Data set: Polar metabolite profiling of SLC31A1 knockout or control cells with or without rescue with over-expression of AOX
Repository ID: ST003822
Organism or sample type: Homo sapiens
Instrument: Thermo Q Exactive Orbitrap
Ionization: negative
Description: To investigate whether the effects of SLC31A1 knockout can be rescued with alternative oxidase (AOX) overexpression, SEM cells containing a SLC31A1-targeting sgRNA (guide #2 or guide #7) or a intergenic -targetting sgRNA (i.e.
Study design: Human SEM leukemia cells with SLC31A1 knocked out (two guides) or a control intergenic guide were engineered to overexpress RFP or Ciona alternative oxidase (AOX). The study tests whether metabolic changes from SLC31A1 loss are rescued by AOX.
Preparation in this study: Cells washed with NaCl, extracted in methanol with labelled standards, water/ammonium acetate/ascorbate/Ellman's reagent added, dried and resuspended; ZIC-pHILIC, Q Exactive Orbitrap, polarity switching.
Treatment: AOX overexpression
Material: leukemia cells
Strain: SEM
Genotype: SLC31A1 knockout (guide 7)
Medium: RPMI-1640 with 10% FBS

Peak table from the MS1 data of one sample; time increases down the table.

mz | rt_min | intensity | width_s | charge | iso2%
161.958 | 18.39 | 4.3e5 | 26 | - | -
328.850 | 18.39 | 3.7e5 | 23 | 1 | -
554.756 | 18.39 | 3.6e5 | 24 | - | -
220.945 | 18.39 | 3.5e5 | 15 | - | -
660.721 | 18.39 | 2.5e5 | 12 | 1 | -
434.814 | 18.39 | 2.2e5 | 14 | - | -
302.891 | 18.39 | 1.8e5 | 26 | - | -
782.662 | 18.39 | 1.3e5 | 30 | - | -
206.918 | 18.39 | 1.1e5 | 21 | - | -
904.601 | 18.39 | 8.5e4 | 29 | - | -
342.884 | 18.41 | 1.4e5 | 26 | - | -
72.970 | 18.41 | 1.1e6 | 11 | - | -
127.004 | 18.41 | 3.0e5 | 99 | - | -
180.952 | 18.41 | 2.2e5 | 26 | - | -
304.870 | 18.41 | 1.6e5 | 14 | - | -
610.724 | 18.41 | 1.3e5 | 25 | - | -
112.988 | 18.41 | 1.2e5 | 24 | - | -
206.929 | 18.41 | 9.8e4 | 30 | - | -
300.873 | 18.41 | 9.8e4 | 19 | - | -
532.772 | 18.41 | 7.5e4 | 18 | - | -
222.892 | 18.41 | 7.1e4 | 21 | - | -
119.002 | 18.44 | 2.1e5 | 26 | - | -
676.697 | 18.44 | 1.7e5 | 25 | - | -
325.868 | 18.44 | 1.1e5 | 17 | - | -
379.834 | 18.44 | 1.1e5 | 15 | - | -
493.785 | 18.44 | 9.8e4 | 26 | - | -
162.948 | 18.44 | 9.6e4 | 24 | - | -
668.708 | 18.44 | 7.8e4 | 28 | - | -
716.689 | 18.44 | 7.2e4 | 14 | - | -
692.671 | 18.46 | 1.0e5 | 17 | - | -
342.826 | 18.46 | 1.1e6 | 20 | - | -
276.854 | 18.46 | 1.1e6 | 18 | - | -
382.819 | 18.46 | 8.9e5 | 20 | - | -
448.790 | 18.46 | 8.3e5 | 22 | 1 | 19
194.908 | 18.46 | 5.4e5 | 24 | - | -
262.878 | 18.46 | 4.9e5 | 23 | - | -
464.764 | 18.46 | 3.7e5 | 19 | - | -
398.793 | 18.46 | 3.1e5 | 15 | - | -
278.852 | 18.46 | 2.1e5 | 19 | - | -
440.804 | 18.46 | 1.7e5 | 23 | 1 | -
285.875 | 18.46 | 1.4e5 | 18 | - | -
798.636 | 18.46 | 1.2e5 | 21 | - | -
327.855 | 18.46 | 1.0e5 | 22 | - | -
506.755 | 18.46 | 8.7e4 | 17 | - | -
615.726 | 18.46 | 7.8e4 | 23 | 1 | -
572.728 | 18.46 | 7.8e4 | 17 | - | -
501.772 | 18.46 | 7.6e4 | 23 | - | -
301.907 | 18.46 | 7.3e4 | 22 | - | -
570.730 | 18.48 | 2.1e5 | 21 | - | -
292.828 | 18.48 | 1.0e5 | 16 | - | -
344.824 | 18.49 | 2.4e5 | 21 | - | -
200.942 | 18.49 | 1.5e5 | 30 | - | -
156.952 | 18.49 | 1.2e5 | 27 | - | -
196.906 | 18.49 | 1.0e5 | 17 | - | -
74.968 | 18.49 | 8.9e4 | 29 | - | -
160.950 | 18.51 | 1.3e6 | 26 | - | -
236.861 | 18.51 | 1.0e6 | 17 | 1 | 21
198.906 | 18.51 | 6.4e5 | 21 | - | -
504.756 | 18.51 | 2.5e5 | 20 | - | -
384.817 | 18.51 | 2.0e5 | 20 | - | -
97.984 | 18.51 | 1.2e5 | 32 | - | -
141.974 | 18.51 | 1.2e5 | 30 | - | -
586.704 | 18.51 | 1.2e5 | 16 | - | -
520.730 | 18.51 | 1.0e5 | 16 | - | -
320.844 | 18.51 | 9.6e4 | 17 | - | -
112.988 | 18.51 | 9.0e4 | 8 | - | -
400.791 | 18.51 | 8.7e4 | 17 | - | -
360.798 | 18.51 | 7.9e4 | 14 | - | -
548.746 | 18.51 | 7.4e4 | 17 | - | -
626.698 | 18.51 | 7.1e4 | 17 | - | -
358.800 | 18.53 | 2.7e5 | 16 | - | -
480.738 | 18.53 | 1.1e5 | 15 | - | -
139.976 | 18.54 | 1.5e6 | 29 | - | -
154.916 | 18.54 | 4.9e5 | 21 | - | -
200.904 | 18.54 | 1.3e5 | 18 | - | -
466.762 | 18.54 | 1.0e5 | 19 | - | -
112.988 | 18.74 | 9.2e4 | 8 | - | -
872.654 | 18.84 | 9.5e4 | 36 | - | -
112.988 | 18.87 | 1.1e5 | 6 | - | -
383.857 | 18.87 | 9.5e4 | 33 | - | -
644.748 | 18.92 | 1.7e5 | 37 | - | -
750.715 | 18.95 | 1.2e5 | 30 | - | -
355.873 | 18.97 | 1.6e5 | 22 | - | -
628.774 | 18.97 | 1.6e5 | 26 | 1 | -
856.681 | 18.97 | 1.1e5 | 30 | - | -
506.833 | 18.97 | 1.1e5 | 25 | - | -
840.707 | 18.97 | 8.8e4 | 25 | - | -
408.856 | 18.99 | 1.5e5 | 28 | 1 | -
347.887 | 18.99 | 8.4e4 | 19 | - | -
375.869 | 19.00 | 1.2e5 | 28 | - | -
400.869 | 19.02 | 4.2e5 | 28 | 1 | -
612.801 | 19.02 | 7.2e4 | 20 | - | -
440.861 | 19.03 | 1.9e5 | 28 | - | -
367.883 | 19.03 | 8.8e4 | 15 | - | -
734.739 | 19.03 | 8.0e4 | 20 | - | -
562.801 | 19.05 | 1.2e5 | 33 | - | -
112.988 | 19.23 | 1.0e5 | 17 | - | -
342.826 | 19.44 | 9.1e4 | 30 | - | -
145.014 | 19.50 | 4.3e5 | 5 | - | -
129.020 | 19.63 | 7.1e5 | 11 | - | -
94.993 | 19.63 | 4.8e5 | 75 | - | -
145.015 | 19.73 | 4.6e5 | 22 | - | -
99.009 | 19.89 | 3.8e5 | 6 | - | -
94.993 | 19.94 | 5.3e5 | 16 | - | -
